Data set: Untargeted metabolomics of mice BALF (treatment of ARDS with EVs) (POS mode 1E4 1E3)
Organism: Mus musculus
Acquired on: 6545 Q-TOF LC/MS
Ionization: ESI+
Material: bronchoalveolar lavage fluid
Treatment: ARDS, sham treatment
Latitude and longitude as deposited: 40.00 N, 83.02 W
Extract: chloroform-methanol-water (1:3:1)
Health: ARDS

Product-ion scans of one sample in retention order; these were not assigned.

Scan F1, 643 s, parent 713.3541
713.357/100
710.755/15
663.473/13
711.294/10
663.517/8
710.013/8
709.347/8
711.385/8
710.909/8
709.738/7
685.332/7
711.591/7
709.222/7
706.939/7
709.558/7
623.502/7
693.364/7
700.735/7
710.679/7
698.841/7
699.987/7
681.518/7

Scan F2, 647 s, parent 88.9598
86.954/100
60.986/98
59.005/71
70.982/44

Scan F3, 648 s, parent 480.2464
480.246/100
458.235/37
145.018/19
436.210/13
383.179/12
348.163/11
385.852/11
405.700/10
414.701/8
277.091/8
392.185/8
435.200/7
443.911/7
414.197/6
303.112/6
190.104/4
198.082/4
133.087/4
383.202/3
233.069/3
326.652/3
347.161/3
457.254/3
259.082/3
449.717/3
323.144/3

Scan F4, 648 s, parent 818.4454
818.445/100
814.250/7
815.142/5
816.050/5
807.724/5
807.411/5
799.924/5
816.671/5
814.506/4
795.737/4
795.923/4
81.034/3
762.753/3
815.028/3
81.069/3
746.442/2
759.828/2
291.156/2
189.127/1
815.209/1
815.408/1
155.069/1

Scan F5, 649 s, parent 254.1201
254.119/100
89.058/21
236.931/11
157.975/9
177.965/9
178.003/2
89.109/1

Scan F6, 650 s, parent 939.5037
939.502/100
937.664/9
936.772/6
936.372/6
905.659/6
830.740/6
877.588/6
829.235/6
854.972/6
792.402/6
935.959/5
92.056/4
930.563/4
937.829/3
689.946/3
935.411/2
937.755/2
935.112/2
936.710/2
932.607/2
875.607/2
918.576/1

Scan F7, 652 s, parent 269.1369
269.135/100
222.892/14
84.957/11
121.064/10
198.122/10
222.918/7
80.946/6
204.909/6
197.115/5
120.998/3
204.887/2
233.806/2
179.028/1
242.199/1

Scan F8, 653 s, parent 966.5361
966.536/100
964.738/11
964.654/10
963.302/10
963.607/9
799.023/9
964.545/9
962.667/9
964.301/9
942.465/9
963.200/9
874.732/9
816.240/9
602.310/9
876.546/8
907.776/7
908.448/7
963.935/7
962.018/6
719.066/6
947.527/4
950.545/4
874.841/3
953.448/3
927.337/2
572.519/2

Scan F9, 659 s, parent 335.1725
335.171/100
89.061/42
233.068/33
284.139/32
261.775/21
67.016/18
218.100/17
289.134/14
270.832/10
285.143/10
117.136/9
90.062/9
262.122/8
145.016/7
133.084/7
189.045/7
321.116/6
277.090/6
175.059/6
129.009/6
240.110/6
219.148/5
166.996/5
221.120/5
129.040/5
73.027/5
332.795/5
176.067/3
265.084/3
188.097/2
261.830/2

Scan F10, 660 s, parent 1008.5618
1008.557/100
1006.949/7
1007.044/7
1006.810/6
1004.903/6
862.417/6
916.622/6
968.427/6
996.658/6
802.355/6
994.672/4
985.848/4
818.868/3
969.043/3
751.627/3
958.278/2
1003.222/2
1006.466/2
1006.534/2
996.721/1

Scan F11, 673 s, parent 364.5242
89.061/100
306.155/53
303.116/36
277.099/34
67.016/31
284.139/30
87.042/28
321.122/26
259.084/25
73.027/24
193.014/18
278.108/18
350.177/17
218.100/16
304.113/15
335.125/14
318.867/14
138.869/13
210.106/12
131.074/12
262.127/9
272.249/7

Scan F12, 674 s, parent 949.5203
949.520/100
947.475/6
946.577/6
808.240/5
915.594/5
947.290/5
879.400/4
711.949/4
866.206/3
888.802/3
835.961/3
943.689/1
793.461/1
945.698/1
946.432/1
915.694/1
941.436/1
827.459/1
946.711/1

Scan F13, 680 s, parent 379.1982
379.198/100
240.114/8
262.125/6
365.147/6
89.059/5
277.097/5
67.016/5
147.064/4
276.801/4
233.069/4
152.063/4
189.043/3
87.042/3
199.096/2
328.170/2
321.127/2
282.885/2
350.175/1
196.082/1
372.185/1
361.209/1
359.181/1
303.117/1

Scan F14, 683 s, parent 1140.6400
1140.639/100
1138.251/6
911.760/6
1005.307/6
1031.287/6
810.333/6
1134.359/6
1130.696/6
1137.817/6
1133.642/6
1138.116/6
1138.871/5
1131.288/3
228.150/3
1130.823/1
1031.446/1
1031.393/1

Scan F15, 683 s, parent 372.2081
218.097/100
89.061/83
196.088/61
152.060/56
174.076/43
90.063/39
284.141/38
130.045/37
133.087/33
306.151/31
131.057/31
262.128/24
73.063/24
240.117/23
87.042/22
233.071/22
108.036/21
86.018/16
177.110/15
328.661/14
303.110/14
337.168/12
328.148/8
277.093/8

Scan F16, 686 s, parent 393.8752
393.875/100
262.123/6
196.083/3
233.067/3
89.058/3
284.134/3
280.325/2
175.095/2
133.083/2
259.083/2
337.172/2
240.113/2
372.190/2
177.114/2
303.110/2
383.685/1
321.117/1
260.084/1
90.063/1
365.146/1
379.192/1
127.003/1
67.014/1
303.128/1
379.849/1

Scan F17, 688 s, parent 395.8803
395.880/100
111.038/1
315.834/1
389.207/1
219.081/1
221.107/1
177.111/1
394.238/1

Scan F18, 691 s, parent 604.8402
604.840/100
89.060/1

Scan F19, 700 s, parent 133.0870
101.009/100
133.088/80
88.968/61
68.982/22
89.060/22
80.052/10
57.020/9
100.930/8
119.016/4
105.069/3

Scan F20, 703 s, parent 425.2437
177.115/100
243.151/93
133.085/61
265.169/60
210.118/48
254.145/45
232.128/37
345.873/33
89.060/31
287.150/27

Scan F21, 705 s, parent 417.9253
417.925/100
221.140/7
265.164/4
177.114/4
243.150/3
309.191/2
199.125/2
287.177/2
89.061/2
375.230/1
331.208/1
124.078/1
117.091/1
133.085/1
280.173/1
324.204/1
178.116/1
415.249/1
355.233/1

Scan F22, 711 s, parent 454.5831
144.079/100
448.916/80
221.105/69
448.251/48
447.912/46
451.491/38
452.781/32
449.232/31
232.120/30
438.920/29
432.933/22

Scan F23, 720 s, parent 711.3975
711.395/100
681.896/2
639.599/2
687.287/2
698.747/2
708.632/1
133.086/1
89.057/1
529.980/1
681.408/1
541.262/1
703.420/1

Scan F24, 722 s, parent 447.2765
447.278/100
221.140/14
243.152/6
199.126/6
287.181/5
133.083/3
233.276/3
236.149/2
310.191/2
265.168/2
309.189/2
375.239/1
175.099/1
135.997/1
89.056/1
331.205/1
397.244/1
177.110/1
353.221/1

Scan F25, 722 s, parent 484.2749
177.112/100
133.086/70
89.059/54
254.142/47
232.130/45
166.092/40
309.193/38
317.185/37
221.108/35
477.955/32
243.154/30
210.111/29
478.282/27
257.811/26
420.509/23
102.067/22
221.139/20
445.483/20
468.272/19

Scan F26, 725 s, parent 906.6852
906.686/100
905.110/12
895.481/8
900.786/8
877.885/8
881.866/7
764.013/7
782.252/7
881.053/7
904.248/7
891.317/7
801.493/7
225.146/3
895.556/2
567.696/2
650.979/2
895.620/2
891.417/1
903.924/1
881.969/1
782.368/1
801.547/1
893.857/1

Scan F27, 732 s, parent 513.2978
513.304/100
89.060/2
221.140/2
331.864/1
177.113/1
243.150/1
254.138/1
265.166/1
210.127/1
133.087/1
331.194/1
305.159/1
507.263/1
287.146/1
124.079/1
146.093/1

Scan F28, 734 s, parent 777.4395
777.437/100
747.941/2
770.217/2
747.435/1
210.122/1
284.145/1
470.193/1
691.647/1
496.290/1
177.119/1
437.245/1
769.452/1
56.965/1

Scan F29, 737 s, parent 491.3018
491.304/100
221.139/6
243.152/4
177.113/4
287.177/4
331.207/3
89.061/3
265.167/3
133.086/3
91.077/2
280.173/2
80.057/2
353.214/2
441.270/2
117.093/1
294.845/1
199.125/1
464.796/1
240.172/1
175.095/1
419.261/1
463.274/1

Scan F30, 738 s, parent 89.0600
60.986/100
89.060/96
58.971/42
74.301/18
51.236/5

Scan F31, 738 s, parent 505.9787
505.979/100
133.086/3
243.154/2
265.165/1
287.682/1
177.113/1
287.176/1
397.251/1
221.135/1
89.061/1
155.096/1
229.807/1
419.255/1
199.125/1
331.197/1
266.164/1
309.193/1

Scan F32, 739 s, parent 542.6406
542.647/100
301.840/2
243.120/2
258.155/1
345.872/1
89.057/1
206.064/1
316.857/1
528.605/1
257.822/1
331.198/1
535.980/1

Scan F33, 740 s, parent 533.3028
533.303/100
513.626/2
372.199/2
175.083/1
307.166/1
263.137/1
221.133/1
527.638/1
80.051/1

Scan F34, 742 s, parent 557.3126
557.311/100
199.094/2
549.986/2
549.962/2
187.084/1
280.825/1
89.060/1
159.082/1
507.343/1
535.603/1
512.941/1
551.307/1
134.091/1
177.112/1
550.695/1
437.223/1
516.017/1

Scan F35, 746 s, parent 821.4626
821.463/100
670.570/4
627.954/4
819.435/2
791.451/2
505.114/1
670.677/1
813.963/1
819.496/1
791.970/1
791.491/1

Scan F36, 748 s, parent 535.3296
535.328/100
243.153/3
221.139/3
133.088/3
419.258/2
177.109/2
375.229/2
287.170/2
265.168/1
520.663/1
332.208/1
463.275/1
325.037/1
507.314/1
353.720/1
484.292/1
398.240/1
441.261/1
89.062/1

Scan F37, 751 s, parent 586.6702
586.675/100
287.178/1
451.483/1
569.806/1
584.837/1
580.665/1
581.011/1
510.717/1
261.133/1
579.997/1
566.663/1
386.938/1
576.310/1
73.066/1
87.044/1
254.147/1
221.137/1
316.849/1
177.110/1
565.654/1
177.082/1

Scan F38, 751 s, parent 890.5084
890.509/100
888.867/1
729.019/1
874.611/1
851.870/1

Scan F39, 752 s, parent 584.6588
584.659/100
564.676/7
579.348/3
565.008/3
358.896/2
353.215/2
221.145/2
256.165/2
133.087/1
483.277/1
583.045/1
178.111/1
340.217/1
89.061/1
359.721/1
115.844/1
573.336/1
565.344/1
279.820/1
565.681/1

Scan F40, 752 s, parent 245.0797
73.029/100
229.424/12
157.275/6
